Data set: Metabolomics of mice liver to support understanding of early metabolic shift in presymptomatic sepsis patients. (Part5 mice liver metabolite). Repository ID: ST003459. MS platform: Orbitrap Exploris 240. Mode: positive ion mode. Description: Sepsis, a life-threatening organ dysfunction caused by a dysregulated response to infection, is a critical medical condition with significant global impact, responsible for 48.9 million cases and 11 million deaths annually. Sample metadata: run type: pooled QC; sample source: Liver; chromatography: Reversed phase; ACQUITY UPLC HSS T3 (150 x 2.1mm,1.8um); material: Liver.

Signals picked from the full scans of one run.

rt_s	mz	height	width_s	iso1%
358	450.209	4.5e5	4	38
358	540.180	2.8e5	3	-
358	425.251	2.0e5	3	-
359	485.934	3.1e5	2	-
359	831.421	2.1e5	4	38
359	572.313	2.0e5	3	82
359	165.112	1.4e5	3	-
359	473.572	1.3e5	3	-
359	246.145	1.3e5	3	-
359	718.127	1.2e5	3	-
359	603.829	9.3e5	3	63
359	254.094	9.0e5	3	-
359	343.531	5.0e5	3	-
359	501.303	4.8e5	3	-
359	658.341	3.7e5	2	83
359	523.285	3.1e5	3	24
359	542.042	2.8e5	3	-
359	256.091	2.8e5	3	-
359	541.792	2.7e5	3	89
359	722.053	2.7e5	3	112
359	503.830	2.6e5	3	-
359	689.364	2.4e5	3	132
359	708.372	2.2e5	3	114
359	416.756	2.2e5	2	-
359	790.879	2.1e5	3	49
359	429.243	1.6e5	3	-
359	183.149	1.6e5	3	-
359	517.305	1.6e5	3	-
359	332.218	1.5e5	4	-
360	256.175	8.9e5	3	-
360	133.086	5.9e5	3	-
360	362.538	5.8e5	3	64
360	462.238	5.6e5	3	-
360	409.172	5.1e5	3	-
360	255.132	4.6e5	5	-
360	381.225	2.9e5	3	-
360	241.095	2.4e5	3	-
360	177.112	2.1e5	3	-
360	352.187	2.1e5	3	-
360	441.225	1.4e5	3	69
360	215.139	1.4e5	3	-
360	120.065	1.2e5	3	-
361	267.134	9.0e5	3	-
361	251.106	7.1e5	3	14
361	359.543	4.9e5	3	53
361	508.237	4.2e5	3	-
361	364.755	3.2e5	3	-
361	229.118	3.0e5	3	-
361	359.229	2.8e5	3	-
361	274.212	2.5e5	3	-
361	269.096	2.3e5	3	-
361	685.616	1.9e5	3	-
361	685.365	1.8e5	3	126
361	602.360	1.3e5	4	-
361	488.254	1.2e5	3	81
361	475.265	1.2e6	3	49
361	490.282	4.6e5	3	-
361	317.179	4.3e5	3	45
361	219.134	3.0e5	3	-
361	351.243	2.9e5	3	57
361	269.111	2.5e5	3	-
361	201.123	2.5e5	3	-
361	526.361	2.3e5	3	72
361	401.287	1.5e5	5	-
362	434.249	1.2e6	3	46
362	302.207	1.1e6	3	17
362	373.244	6.1e5	3	-
362	470.633	4.7e5	3	69
362	450.218	4.5e5	3	-
362	221.095	4.1e5	3	-
362	648.689	3.7e5	3	95
362	553.801	3.6e5	3	53
362	213.160	3.1e5	4	-
362	397.232	2.8e5	3	55
362	324.190	2.4e5	3	-
362	293.117	2.2e5	3	-
362	584.206	1.9e5	3	-
362	846.512	1.4e5	3	-
363	491.640	8.3e5	3	70
363	296.158	7.9e5	3	-
363	705.446	4.5e5	3	77
363	313.186	3.4e5	5	-
363	104.053	3.4e5	3	-
363	736.957	2.8e5	3	97
363	708.447	2.2e5	3	92
363	461.759	1.3e5	4	-
363	208.133	1.3e5	6	-
363	330.213	1.3e5	4	-
363	445.240	1.2e5	4	-
363	472.633	8.7e5	3	81
363	502.786	4.8e5	3	54
363	257.093	4.7e5	5	-
363	292.133	3.7e5	3	-
363	456.767	3.2e5	3	45
363	368.703	2.8e5	3	-
363	771.155	2.8e5	3	67
363	771.404	2.0e5	3	-
363	559.346	2.0e5	3	-
363	736.401	1.8e5	3	-
363	218.085	1.7e5	3	-
